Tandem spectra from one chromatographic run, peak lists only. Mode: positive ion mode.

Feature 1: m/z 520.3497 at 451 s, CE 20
86.096: 4
104.107: 95
184.074: 100
185.077: 4
502.329: 5

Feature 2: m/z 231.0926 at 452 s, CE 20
89.039: 100
128.071: 38
153.053: 38
185.082: 92

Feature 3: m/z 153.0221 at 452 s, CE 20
152.072: 100

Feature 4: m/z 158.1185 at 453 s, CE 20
158.118: 100

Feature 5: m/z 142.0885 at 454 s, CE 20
142.088: 100

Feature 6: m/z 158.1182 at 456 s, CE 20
98.096: 9
158.118: 100

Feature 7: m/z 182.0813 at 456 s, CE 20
83.049: 24
104.107: 100
108.045: 55
129.055: 26
131.072: 22
147.066: 30

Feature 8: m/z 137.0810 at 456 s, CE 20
93.045: 53
110.036: 14
119.035: 15
121.040: 100

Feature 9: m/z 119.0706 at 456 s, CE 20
93.046: 100

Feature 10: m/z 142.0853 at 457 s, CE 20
142.087: 100

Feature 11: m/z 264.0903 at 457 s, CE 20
130.051: 100

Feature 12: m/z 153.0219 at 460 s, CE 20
107.017: 100

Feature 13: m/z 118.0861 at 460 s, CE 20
118.087: 100

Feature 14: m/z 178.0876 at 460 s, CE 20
132.047: 13
178.086: 100

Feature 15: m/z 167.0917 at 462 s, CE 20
120.081: 100

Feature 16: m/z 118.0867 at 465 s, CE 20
72.081: 20
118.087: 100

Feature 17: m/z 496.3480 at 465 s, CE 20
86.096: 5
104.107: 82
105.111: 4
184.073: 100
185.077: 5
478.330: 9

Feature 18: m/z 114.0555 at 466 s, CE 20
68.050: 100

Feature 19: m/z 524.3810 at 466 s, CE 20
86.096: 5
104.107: 92
105.110: 5
184.074: 100
185.077: 8
504.341: 5
506.363: 7
522.355: 85

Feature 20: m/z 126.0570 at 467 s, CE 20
84.044: 100

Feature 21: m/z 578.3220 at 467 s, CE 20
576.304: 37
578.315: 100

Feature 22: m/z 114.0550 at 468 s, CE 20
68.050: 100

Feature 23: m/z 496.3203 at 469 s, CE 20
86.096: 5
104.107: 83
105.110: 6
184.074: 100
185.076: 6
478.330: 10

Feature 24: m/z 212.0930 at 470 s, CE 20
212.095: 100

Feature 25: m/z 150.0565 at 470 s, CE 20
107.016: 100

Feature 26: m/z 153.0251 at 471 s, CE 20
65.005: 59
89.023: 58
107.016: 100

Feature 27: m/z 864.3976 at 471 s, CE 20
864.410: 100

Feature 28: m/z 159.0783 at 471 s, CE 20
98.096: 100

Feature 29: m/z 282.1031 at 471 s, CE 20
73.029: 56
74.006: 35
81.034: 92
83.050: 34
88.039: 35
101.059: 40
107.016: 33
130.051: 100
153.022: 68
162.023: 55
205.051: 40
222.079: 38
282.100: 92

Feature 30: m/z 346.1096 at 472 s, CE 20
107.049: 100
132.044: 30
159.029: 30
311.077: 30

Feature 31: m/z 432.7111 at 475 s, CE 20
183.080: 15
260.165: 100

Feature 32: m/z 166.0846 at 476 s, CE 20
120.081: 100

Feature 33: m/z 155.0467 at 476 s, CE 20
107.016: 100

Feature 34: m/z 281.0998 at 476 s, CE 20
73.028: 81
81.034: 77
130.051: 100
153.022: 46
162.023: 56
205.052: 42

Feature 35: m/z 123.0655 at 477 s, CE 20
69.033: 100

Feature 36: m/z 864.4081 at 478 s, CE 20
418.195: 8
489.231: 6
576.270: 9
864.410: 100

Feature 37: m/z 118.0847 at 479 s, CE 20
118.087: 100

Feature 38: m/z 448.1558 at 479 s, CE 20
138.054: 66
204.087: 100

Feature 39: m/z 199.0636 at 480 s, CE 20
69.033: 9
85.028: 7
99.043: 9
144.102: 100

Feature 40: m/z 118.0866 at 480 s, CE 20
118.087: 100

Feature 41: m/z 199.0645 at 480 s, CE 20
69.033: 17
71.049: 10
99.045: 10
127.039: 8
144.103: 100
199.065: 8

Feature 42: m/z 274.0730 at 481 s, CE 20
125.071: 100
144.102: 81

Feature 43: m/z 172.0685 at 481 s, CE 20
68.049: 84
84.044: 32
85.039: 71
114.056: 100

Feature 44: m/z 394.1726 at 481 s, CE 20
183.103: 100

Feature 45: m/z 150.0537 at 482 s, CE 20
106.050: 100
107.016: 83

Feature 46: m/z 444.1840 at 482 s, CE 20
233.115: 100

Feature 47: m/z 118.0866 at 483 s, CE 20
118.087: 100

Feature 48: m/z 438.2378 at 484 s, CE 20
260.165: 36
394.248: 18
436.197: 100

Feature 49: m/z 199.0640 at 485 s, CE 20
69.034: 73
70.065: 47
71.049: 53
71.060: 32
81.033: 46
85.028: 35
86.035: 84
97.028: 32
99.044: 69
115.040: 27
127.039: 34
128.046: 44
144.103: 100
145.049: 26
199.064: 43

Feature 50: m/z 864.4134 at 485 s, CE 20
864.410: 100

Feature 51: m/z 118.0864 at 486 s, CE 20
118.087: 100

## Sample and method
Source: Homo sapiens
MS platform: Bruker Impact II QqTOF
Run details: clinical group: decompensated NAFLD-related cirrhosis; material: serum; method: HILIC; SeQuant ZIC-pHILIC Column; Bruker Impact II QqTOF; chromatography: HILIC; SeQuant ZIC-pHILIC Column
Dataset: Cirrhosis-related metabolomics study
